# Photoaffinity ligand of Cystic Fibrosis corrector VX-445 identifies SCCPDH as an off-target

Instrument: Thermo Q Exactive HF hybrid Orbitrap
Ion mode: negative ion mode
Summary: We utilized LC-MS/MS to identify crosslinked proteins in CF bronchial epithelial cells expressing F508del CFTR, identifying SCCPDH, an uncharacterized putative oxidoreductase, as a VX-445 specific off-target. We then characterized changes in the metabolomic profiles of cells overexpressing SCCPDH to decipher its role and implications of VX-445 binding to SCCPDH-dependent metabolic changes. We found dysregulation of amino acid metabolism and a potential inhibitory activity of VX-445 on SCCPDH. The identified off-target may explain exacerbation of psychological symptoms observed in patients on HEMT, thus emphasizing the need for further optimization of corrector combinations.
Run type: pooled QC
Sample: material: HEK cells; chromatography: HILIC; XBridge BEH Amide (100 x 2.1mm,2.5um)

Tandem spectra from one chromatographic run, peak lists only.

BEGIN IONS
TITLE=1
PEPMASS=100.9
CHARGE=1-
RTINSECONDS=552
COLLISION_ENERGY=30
70.7 13
84.7 13
90.9 12
100.9 100
END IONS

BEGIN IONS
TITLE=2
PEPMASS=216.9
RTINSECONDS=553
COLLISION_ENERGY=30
58.1 2
65.1 3
76.8 3
79.0 50
97.0 100
113.3 2
198.9 11
211.9 4
217.0 9
END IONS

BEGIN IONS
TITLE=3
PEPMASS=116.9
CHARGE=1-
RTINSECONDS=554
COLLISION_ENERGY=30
64.3 1
87.7 1
99.4 1
99.9 26
115.3 1
116.9 100
117.0 1
END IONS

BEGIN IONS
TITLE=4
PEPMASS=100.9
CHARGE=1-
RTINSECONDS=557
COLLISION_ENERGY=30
54.0 11
74.6 12
100.9 100
END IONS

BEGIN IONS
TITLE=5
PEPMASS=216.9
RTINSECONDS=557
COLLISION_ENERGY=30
51.4 2
79.0 51
80.1 3
97.0 100
113.1 3
135.0 3
198.9 10
211.9 4
216.9 5
217.0 7
END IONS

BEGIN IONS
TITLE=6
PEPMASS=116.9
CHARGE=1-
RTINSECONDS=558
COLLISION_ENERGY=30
50.4 1
67.9 2
79.8 1
99.9 26
113.3 2
116.9 100
END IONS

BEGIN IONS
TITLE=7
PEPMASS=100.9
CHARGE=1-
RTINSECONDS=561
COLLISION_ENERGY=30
54.6 16
64.9 15
65.0 18
72.4 15
78.0 16
100.9 100
END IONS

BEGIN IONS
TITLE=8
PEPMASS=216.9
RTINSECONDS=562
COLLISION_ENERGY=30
56.8 3
79.0 52
80.6 2
87.5 2
97.0 100
116.9 3
128.3 2
134.8 2
198.9 10
206.6 3
211.9 3
216.9 2
217.0 7
END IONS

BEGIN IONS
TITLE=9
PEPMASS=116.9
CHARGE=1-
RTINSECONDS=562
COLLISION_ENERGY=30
75.2 1
99.9 25
116.9 100
117.0 1
END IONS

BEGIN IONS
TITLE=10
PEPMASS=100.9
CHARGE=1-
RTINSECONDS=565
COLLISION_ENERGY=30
56.6 10
56.9 11
60.3 11
60.5 11
70.4 11
71.5 11
77.1 10
100.9 18
100.9 100
END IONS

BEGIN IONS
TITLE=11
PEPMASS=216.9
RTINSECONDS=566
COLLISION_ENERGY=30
70.5 2
78.8 3
79.0 51
90.7 2
97.0 100
139.2 3
198.9 9
199.9 3
210.3 3
211.4 3
217.0 8
END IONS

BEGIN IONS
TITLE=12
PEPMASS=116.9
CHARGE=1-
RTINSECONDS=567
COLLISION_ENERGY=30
51.1 1
90.6 1
97.3 2
99.9 26
116.9 100
END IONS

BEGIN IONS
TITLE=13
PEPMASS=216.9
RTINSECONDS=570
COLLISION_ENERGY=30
58.1 3
79.0 47
89.3 3
97.0 100
136.0 3
141.5 2
198.9 10
199.9 3
206.7 2
217.0 7
END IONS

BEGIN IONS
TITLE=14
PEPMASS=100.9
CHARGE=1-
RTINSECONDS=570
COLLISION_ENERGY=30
85.0 14
92.6 14
97.9 12
100.9 100
END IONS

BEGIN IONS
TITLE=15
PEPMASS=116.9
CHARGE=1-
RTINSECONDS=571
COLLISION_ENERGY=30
99.9 22
116.9 100
END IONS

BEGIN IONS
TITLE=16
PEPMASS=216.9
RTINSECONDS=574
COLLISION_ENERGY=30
54.6 2
58.7 3
79.0 46
90.9 3
97.0 100
97.3 2
104.2 2
149.2 2
178.3 3
198.9 10
199.9 4
211.9 3
217.0 6
END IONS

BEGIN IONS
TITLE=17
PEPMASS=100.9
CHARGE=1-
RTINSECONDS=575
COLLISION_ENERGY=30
51.1 12
53.1 11
91.2 13
100.9 100
END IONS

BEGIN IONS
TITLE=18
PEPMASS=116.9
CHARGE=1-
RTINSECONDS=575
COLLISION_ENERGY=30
52.5 1
56.6 1
61.5 1
99.9 29
113.5 2
116.9 100
END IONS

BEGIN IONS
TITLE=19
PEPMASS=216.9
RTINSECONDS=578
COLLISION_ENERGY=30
79.0 54
97.0 100
110.6 3
114.1 3
142.9 3
198.9 12
217.0 8
END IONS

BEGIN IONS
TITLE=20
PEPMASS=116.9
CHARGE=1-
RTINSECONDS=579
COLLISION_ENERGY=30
57.0 1
78.4 1
81.3 2
93.3 1
99.9 25
116.9 100
END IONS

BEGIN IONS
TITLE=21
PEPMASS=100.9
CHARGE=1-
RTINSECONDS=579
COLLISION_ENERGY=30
56.0 14
62.6 13
62.7 14
89.8 15
100.9 20
100.9 100
END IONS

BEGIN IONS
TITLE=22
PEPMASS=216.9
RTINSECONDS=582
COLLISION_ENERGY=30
52.2 2
55.6 2
60.9 2
79.0 52
97.0 100
198.9 11
199.9 4
211.9 3
217.0 10
217.0 3
END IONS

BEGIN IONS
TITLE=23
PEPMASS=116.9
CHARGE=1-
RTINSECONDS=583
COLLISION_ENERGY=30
54.1 2
57.4 2
58.7 1
71.5 1
75.1 2
99.9 26
116.9 100
117.2 1
END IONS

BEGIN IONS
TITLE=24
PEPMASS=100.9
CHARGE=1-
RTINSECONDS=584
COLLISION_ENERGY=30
82.0 17
87.0 16
100.9 100
END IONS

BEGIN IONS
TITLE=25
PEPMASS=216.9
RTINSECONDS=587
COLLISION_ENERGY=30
61.4 3
79.0 50
82.4 3
97.0 100
105.3 2
114.1 3
115.2 3
149.3 3
198.9 12
211.9 3
216.9 4
217.0 8
END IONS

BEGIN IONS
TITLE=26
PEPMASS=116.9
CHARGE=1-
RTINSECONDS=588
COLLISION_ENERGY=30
51.8 1
65.4 2
73.0 2
73.6 1
73.7 1
76.7 2
92.0 1
99.9 27
114.1 1
116.9 100
END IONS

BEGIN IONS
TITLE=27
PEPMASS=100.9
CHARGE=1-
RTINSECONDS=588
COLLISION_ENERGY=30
53.7 18
55.9 16
100.9 100
END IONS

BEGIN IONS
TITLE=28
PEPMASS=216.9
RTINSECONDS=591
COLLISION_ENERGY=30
79.0 48
97.0 100
125.0 3
198.9 12
217.0 5
END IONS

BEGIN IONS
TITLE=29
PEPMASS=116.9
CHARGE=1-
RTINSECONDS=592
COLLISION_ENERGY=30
50.1 2
63.8 2
66.1 2
73.0 2
96.5 2
99.9 26
104.9 2
111.1 2
116.9 100
END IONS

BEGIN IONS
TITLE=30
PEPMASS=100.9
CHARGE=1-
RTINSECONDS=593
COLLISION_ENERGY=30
61.1 17
84.3 17
100.9 100
END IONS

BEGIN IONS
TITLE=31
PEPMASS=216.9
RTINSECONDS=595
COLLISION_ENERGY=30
53.5 3
79.0 49
97.0 100
107.9 3
119.3 3
127.3 3
147.6 3
198.9 9
199.9 4
211.9 4
217.0 10
END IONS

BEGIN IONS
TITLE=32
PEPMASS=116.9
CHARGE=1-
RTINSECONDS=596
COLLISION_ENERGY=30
55.8 2
99.9 27
116.9 100
END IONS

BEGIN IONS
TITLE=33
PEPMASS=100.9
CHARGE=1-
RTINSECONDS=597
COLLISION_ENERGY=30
66.1 16
76.9 14
78.0 14
91.3 15
100.9 100
101.3 15
END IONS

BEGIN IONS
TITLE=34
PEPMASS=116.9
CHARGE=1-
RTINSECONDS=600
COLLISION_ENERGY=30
99.7 2
99.9 24
102.3 1
116.9 100
END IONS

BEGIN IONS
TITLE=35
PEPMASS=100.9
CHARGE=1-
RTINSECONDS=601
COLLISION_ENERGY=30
59.3 20
67.6 18
84.9 22
95.4 17
96.5 21
100.9 100
END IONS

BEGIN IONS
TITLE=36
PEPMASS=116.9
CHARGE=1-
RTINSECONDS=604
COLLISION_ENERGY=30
71.2 1
99.9 25
104.9 2
116.9 100
END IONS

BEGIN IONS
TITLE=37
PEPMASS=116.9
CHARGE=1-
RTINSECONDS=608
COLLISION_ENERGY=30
50.6 1
99.9 24
116.9 100
END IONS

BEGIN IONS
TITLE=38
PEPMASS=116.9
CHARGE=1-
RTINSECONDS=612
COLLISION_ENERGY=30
65.8 2
66.1 2
68.9 2
99.9 25
104.9 2
116.9 100
117.0 2
END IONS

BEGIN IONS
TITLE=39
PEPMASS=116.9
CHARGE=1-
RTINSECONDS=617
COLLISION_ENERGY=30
83.9 1
98.7 2
99.9 21
104.6 1
116.9 100
117.0 2
END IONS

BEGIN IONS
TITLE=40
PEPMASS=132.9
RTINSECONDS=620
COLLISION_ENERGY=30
78.6 6
99.6 5
115.0 6
117.6 6
132.9 100
END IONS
